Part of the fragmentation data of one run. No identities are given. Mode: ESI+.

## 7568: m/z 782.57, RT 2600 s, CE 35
**Tall (> 33 %)** 643.64; 724.45
**Medium (8–33 %)** 502.29; 503.46; 504.44; 520.65; 521.70; 522.45; 599.58; 642.96; 686.79; 725.51; 766.49
**Short (≤ 8 %)** 387.45; 461.42; 541.01; 629.29; 740.59

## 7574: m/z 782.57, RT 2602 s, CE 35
**Tall (> 33 %)** 643.68
**Medium (8–33 %)** 387.34; 504.50; 642.98; 724.27; 725.46; 766.70
**Short (≤ 8 %)** 319.25; 341.31; 369.32; 502.24; 520.87; 588.72; 601.63; 613.67; 741.41; 742.98; 751.54

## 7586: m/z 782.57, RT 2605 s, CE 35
**Tall (> 33 %)** 643.62; 724.55; 725.57
**Medium (8–33 %)** 387.45; 502.53; 503.32; 504.38; 520.36; 521.59; 575.58; 618.64; 642.51; 686.52; 738.25; 766.33
**Short (≤ 8 %)** 600.40; 622.73; 740.82

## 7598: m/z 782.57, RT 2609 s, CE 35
**Tall (> 33 %)** 643.63; 724.40
**Medium (8–33 %)** 387.39; 472.22; 502.46; 503.53; 504.46; 520.43; 522.65; 600.71; 642.60; 686.01; 686.93; 720.95; 725.31; 741.53
**Short (≤ 8 %)** 446.37; 599.48

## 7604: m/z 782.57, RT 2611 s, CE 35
**Tall (> 33 %)** 643.59; 724.47
**Medium (8–33 %)** 319.37; 387.65; 502.43; 504.38; 518.39; 520.40; 521.34; 642.84; 725.53; 766.30
**Short (≤ 8 %)** 522.38; 601.78; 610.51; 655.73; 728.69; 747.43

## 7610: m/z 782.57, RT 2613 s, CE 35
**Tall (> 33 %)** 643.68
**Medium (8–33 %)** 387.37; 461.33; 502.44; 503.40; 504.58; 521.29; 642.95; 724.35; 725.53; 741.07; 766.18
**Short (≤ 8 %)** 331.31; 448.46; 520.15; 599.78; 759.19; 766.92

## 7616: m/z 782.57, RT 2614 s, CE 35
**Tall (> 33 %)** 643.02; 643.68; 724.62
**Medium (8–33 %)** 387.53; 502.44; 503.40; 504.55; 520.52; 521.42; 522.52; 600.48; 686.06; 723.82; 725.61; 766.12
**Short (≤ 8 %)** 319.48; 546.46; 738.89

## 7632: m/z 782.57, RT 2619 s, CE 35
**Tall (> 33 %)** 502.57; 521.43; 723.28; 724.49
**Medium (8–33 %)** 503.59; 514.36; 520.59; 600.60; 641.33; 642.69; 685.58; 765.61
**Short (≤ 8 %)** 451.32; 590.77; 599.48; 695.59; 707.56; 718.26

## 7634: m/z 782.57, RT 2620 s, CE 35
**Tall (> 33 %)** 643.37; 724.49; 725.57
**Medium (8–33 %)** 387.33; 502.60; 503.41; 504.58; 520.49; 521.71; 522.54; 618.35; 686.56; 740.94; 766.63
**Short (≤ 8 %)** 534.28; 577.41; 601.38; 622.48

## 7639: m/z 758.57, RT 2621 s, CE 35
**Tall (> 33 %)** 465.27; 496.50; 497.52; 502.79; 535.41; 740.54
**Medium (8–33 %)** 325.13; 364.57; 409.61; 427.46; 472.70; 478.36; 503.57; 555.55; 575.50; 597.49; 616.49; 748.90

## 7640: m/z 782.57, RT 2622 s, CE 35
**Tall (> 33 %)** 504.44; 643.44; 724.47
**Medium (8–33 %)** 385.81; 387.45; 491.50; 502.33; 503.31; 520.38; 522.43; 524.61; 600.56; 686.10; 725.42; 739.38; 766.53
**Short (≤ 8 %)** 599.76; 752.38

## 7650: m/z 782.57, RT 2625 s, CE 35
**Tall (> 33 %)** 724.63
**Medium (8–33 %)** 502.39; 503.54; 520.35; 521.36; 639.71; 642.66; 723.22
**Short (≤ 8 %)** 252.31; 373.52; 411.51; 461.25; 526.67; 535.60; 599.34; 600.27; 626.87; 740.14

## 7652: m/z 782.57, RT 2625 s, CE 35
**Tall (> 33 %)** 387.37; 643.59; 724.56
**Medium (8–33 %)** 502.49; 503.67; 504.67; 520.46; 575.69; 600.83; 656.39; 686.51; 723.78; 725.61
**Short (≤ 8 %)** 470.38; 521.51; 528.58; 546.46; 766.82

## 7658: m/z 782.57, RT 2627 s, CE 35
**Tall (> 33 %)** 643.38; 724.53
**Medium (8–33 %)** 387.41; 445.74; 461.53; 502.52; 503.49; 504.48; 506.36; 520.41; 521.63; 522.54; 686.15; 725.58; 775.35
**Short (≤ 8 %)** 524.80; 629.58; 692.58

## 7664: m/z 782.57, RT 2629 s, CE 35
**Tall (> 33 %)** 643.56; 724.50; 725.45
**Medium (8–33 %)** 387.43; 502.61; 503.60; 504.51; 520.43; 521.44; 522.50; 600.46; 618.55; 686.63; 723.81; 741.19; 765.62; 766.55
**Short (≤ 8 %)** 694.40

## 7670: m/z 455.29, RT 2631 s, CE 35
**Tall (> 33 %)** 313.37; 437.25
**Medium (8–33 %)** 436.43
**Short (≤ 8 %)** 314.37; 393.21

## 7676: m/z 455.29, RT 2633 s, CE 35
**Tall (> 33 %)** 313.37; 437.26
**Medium (8–33 %)** 436.48
**Short (≤ 8 %)** 314.48; 393.28

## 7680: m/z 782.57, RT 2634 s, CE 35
**Tall (> 33 %)** 503.51; 723.34; 724.55
**Medium (8–33 %)** 502.52; 520.48; 521.44; 642.57; 764.97
**Short (≤ 8 %)** 475.35; 547.43; 597.49; 600.01; 600.69; 602.62; 631.37; 691.57; 696.53; 715.53

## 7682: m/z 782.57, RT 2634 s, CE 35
**Tall (> 33 %)** 643.42; 724.10
**Medium (8–33 %)** 387.38; 502.50; 503.30; 503.97; 504.69; 520.43; 521.48; 522.32; 575.68; 589.76; 644.05; 686.87; 725.47; 765.99; 766.73
**Short (≤ 8 %)** 319.08

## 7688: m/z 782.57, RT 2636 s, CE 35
**Tall (> 33 %)** 643.50; 724.47
**Medium (8–33 %)** 387.35; 502.29; 503.53; 504.55; 520.34; 521.47; 528.39; 641.37; 642.62; 673.54; 686.82; 723.34; 725.45; 748.28; 750.41; 766.49

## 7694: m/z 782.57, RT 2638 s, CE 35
**Tall (> 33 %)** 502.49; 643.62
**Medium (8–33 %)** 387.39; 461.33; 503.52; 504.56; 520.53; 522.59; 642.98; 723.94; 724.67; 725.52; 766.27
**Short (≤ 8 %)** 575.59; 600.93; 654.53; 739.69; 748.50

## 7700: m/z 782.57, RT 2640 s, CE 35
**Tall (> 33 %)** 643.53
**Medium (8–33 %)** 387.38; 502.23; 503.52; 504.34; 521.50; 522.45; 601.64; 724.41; 725.40
**Short (≤ 8 %)** 369.55; 520.23; 589.85; 738.56; 739.61; 741.43; 766.03; 766.83

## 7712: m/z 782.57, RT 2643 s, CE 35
**Tall (> 33 %)** 643.42; 724.51
**Medium (8–33 %)** 387.28; 461.29; 492.48; 502.46; 503.47; 504.39; 520.37; 521.42; 522.57; 644.51; 686.73; 723.64; 725.42; 766.39
**Short (≤ 8 %)** 471.42; 685.88

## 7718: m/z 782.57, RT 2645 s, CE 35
**Tall (> 33 %)** 643.52
**Medium (8–33 %)** 387.44; 502.43; 503.43; 504.46; 520.64; 522.64; 642.43; 724.47; 725.43; 752.67
**Short (≤ 8 %)** 335.61; 447.28; 521.44; 527.55; 601.50; 618.47; 766.35

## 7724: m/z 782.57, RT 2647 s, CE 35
**Tall (> 33 %)** 502.46; 643.44; 724.54
**Medium (8–33 %)** 387.31; 467.80; 503.52; 504.59; 520.34; 521.79; 522.59; 620.16; 686.60; 722.84; 725.61; 766.56
**Short (≤ 8 %)** 512.14; 645.01; 756.51

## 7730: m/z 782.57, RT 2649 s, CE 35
**Tall (> 33 %)** 643.51; 724.54
**Medium (8–33 %)** 387.30; 502.41; 503.46; 520.72; 521.64; 766.44
**Short (≤ 8 %)** 432.22; 504.48; 578.35; 621.65; 641.09; 653.62; 660.98; 723.52; 725.50; 741.53

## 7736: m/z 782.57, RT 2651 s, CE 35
**Tall (> 33 %)** 643.58
**Medium (8–33 %)** 387.44; 521.45; 522.41; 686.48; 724.36; 725.64; 766.46
**Short (≤ 8 %)** 461.47; 502.54; 504.59; 520.63; 579.86; 585.01; 601.54; 646.53; 668.32; 696.04

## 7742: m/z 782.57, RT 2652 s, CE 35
**Tall (> 33 %)** 503.42; 643.39; 724.10; 724.78
**Medium (8–33 %)** 387.59; 502.40; 504.55; 520.46; 521.57; 522.48; 654.39; 685.32; 725.61; 766.54
**Short (≤ 8 %)** 471.46; 625.53; 630.70; 765.54

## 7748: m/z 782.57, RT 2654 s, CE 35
**Tall (> 33 %)** 643.53
**Medium (8–33 %)** 387.39; 502.64; 503.66; 504.54; 724.50; 725.38; 766.77
**Short (≤ 8 %)** 469.96; 521.27; 522.38; 528.36; 600.52; 642.72; 686.62; 762.07

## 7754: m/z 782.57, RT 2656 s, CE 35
**Tall (> 33 %)** 643.50; 724.33
**Medium (8–33 %)** 387.42; 461.29; 502.34; 503.39; 504.51; 520.36; 521.43; 522.61; 656.29; 686.80; 704.89; 723.31; 725.53; 766.17; 766.77
**Short (≤ 8 %)** 528.56

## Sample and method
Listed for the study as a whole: Medicago truncatula, blank sample
Mass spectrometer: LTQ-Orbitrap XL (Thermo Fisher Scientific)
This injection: organism: Medicago truncatula; tissue: shoot; cultivar: Jemalong A17; treatment: 15N-labeled
Title: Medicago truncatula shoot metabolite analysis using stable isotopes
